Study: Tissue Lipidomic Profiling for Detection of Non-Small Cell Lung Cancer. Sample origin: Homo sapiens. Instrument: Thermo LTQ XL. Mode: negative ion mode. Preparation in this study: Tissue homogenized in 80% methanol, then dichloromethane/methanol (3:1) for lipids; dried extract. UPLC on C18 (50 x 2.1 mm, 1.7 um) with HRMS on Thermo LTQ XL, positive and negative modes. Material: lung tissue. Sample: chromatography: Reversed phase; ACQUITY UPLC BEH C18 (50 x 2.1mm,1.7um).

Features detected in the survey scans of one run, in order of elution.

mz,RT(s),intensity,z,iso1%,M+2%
189.0292,161,2.6e4,-,-,-
705.3825,164,1.2e5,1,48,-
654.3850,164,6.8e4,1,46,-
659.3770,164,6.2e4,1,53,-
721.3775,164,2.9e4,-,-,-
554.4414,164,2.9e4,-,-,-
198.0398,164,2.7e4,-,-,-
634.4446,165,3.4e5,1,36,-
636.3746,165,3.2e5,1,43,10
327.2898,165,1.4e5,-,-,-
494.3606,165,7.7e4,1,32,-
118.0395,165,4.8e4,-,-,-
144.9904,165,3.2e4,-,-,-
204.9992,165,2.9e4,-,-,-
221.0306,165,2.6e4,-,-,-
479.2231,167,1.4e5,-,-,-
1124.9115,167,9.6e4,1,25,-
226.8002,167,5.5e4,-,-,-
144.0552,167,4.8e4,-,-,-
629.3679,167,4.6e4,-,-,-
533.2775,167,3.2e4,-,-,-
125.0341,167,3.1e4,-,-,-
627.3665,167,3.0e4,-,-,-
559.2157,168,1.7e5,1,41,-
489.2519,168,1.4e5,1,29,-
573.3187,168,1.0e5,1,41,-
481.2196,168,6.6e4,-,-,-
1078.9068,168,3.6e4,-,-,-
155.0348,168,3.5e4,-,-,-
143.0348,168,3.4e4,-,-,-
718.4658,168,2.7e4,-,-,-
328.2934,168,2.6e4,-,-,-
140.0338,168,2.6e4,-,-,-
557.2376,170,5.4e4,-,-,-
431.2466,170,5.1e4,-,-,-
407.1679,170,4.4e4,-,-,-
923.5045,171,1.7e5,1,45,17
197.9620,171,3.7e4,-,-,-
142.0396,173,6.5e4,-,-,-
239.0273,173,3.6e4,-,-,-
136.0501,173,3.5e4,-,-,-
1029.5908,174,8.0e4,1,68,-
148.0502,174,4.4e4,-,-,-
122.0313,176,4.1e4,-,-,-
165.0394,177,3.4e5,-,-,-
248.9597,177,2.6e5,-,-,-
978.5941,177,2.6e5,1,62,24
729.1772,177,1.9e5,1,63,44
239.0590,177,7.8e4,-,-,-
149.0081,177,6.3e4,-,-,-
223.0276,177,4.9e4,-,-,-
725.4239,177,3.7e4,-,-,-
313.0780,178,7.4e4,-,-,-
204.9560,179,1.0e5,-,-,-
355.2848,180,5.2e5,1,25,-
544.3762,180,4.7e5,1,32,-
379.3210,180,3.9e5,1,27,-
839.4860,180,3.6e5,1,49,-
464.3136,180,3.6e5,-,-,-
187.9407,180,2.5e5,-,-,-
472.3456,180,2.3e5,1,23,-
433.3444,180,2.2e5,1,23,-
495.4046,180,1.8e5,1,35,-
427.3057,180,1.3e5,-,-,-
249.9774,180,8.7e4,-,-,-
498.3616,180,7.9e4,-,-,-
780.5167,180,7.1e4,-,-,-
384.1914,180,6.3e4,-,-,-
519.3643,180,6.3e4,-,-,-
499.3268,180,6.2e4,-,-,-
789.4705,180,5.3e4,-,-,-
338.1968,180,4.1e4,-,-,-
187.0603,180,3.8e4,-,-,-
866.5538,180,3.7e4,-,-,-
397.2255,180,3.5e4,-,-,-
328.2934,180,2.9e4,-,-,-
465.3396,181,4.6e5,1,27,-
231.9308,181,4.3e5,-,-,-
121.0028,181,4.1e5,-,-,-
449.3629,181,2.7e5,1,34,-
521.4203,181,2.6e5,1,33,-
446.3300,181,1.9e5,1,32,-
913.5827,181,1.7e5,1,65,-
451.3788,181,1.7e5,1,37,-
294.1782,181,1.4e5,-,-,-
739.4547,181,1.4e5,1,42,-
447.3473,181,1.4e5,1,34,-
479.3190,181,1.3e5,-,-,-
519.4048,181,1.3e5,1,54,-
279.0383,181,1.2e5,-,-,-
545.4203,181,1.1e5,1,48,-
475.3190,181,9.9e4,-,-,-
160.8405,181,9.0e4,-,-,-
180.9720,181,8.9e4,-,-,-
486.3612,181,8.6e4,-,-,-
353.1996,181,8.4e4,-,-,-
221.1537,181,7.6e4,-,-,-
235.9253,181,7.5e4,-,-,-
787.5113,181,7.5e4,-,-,-
470.1972,181,7.1e4,-,-,-
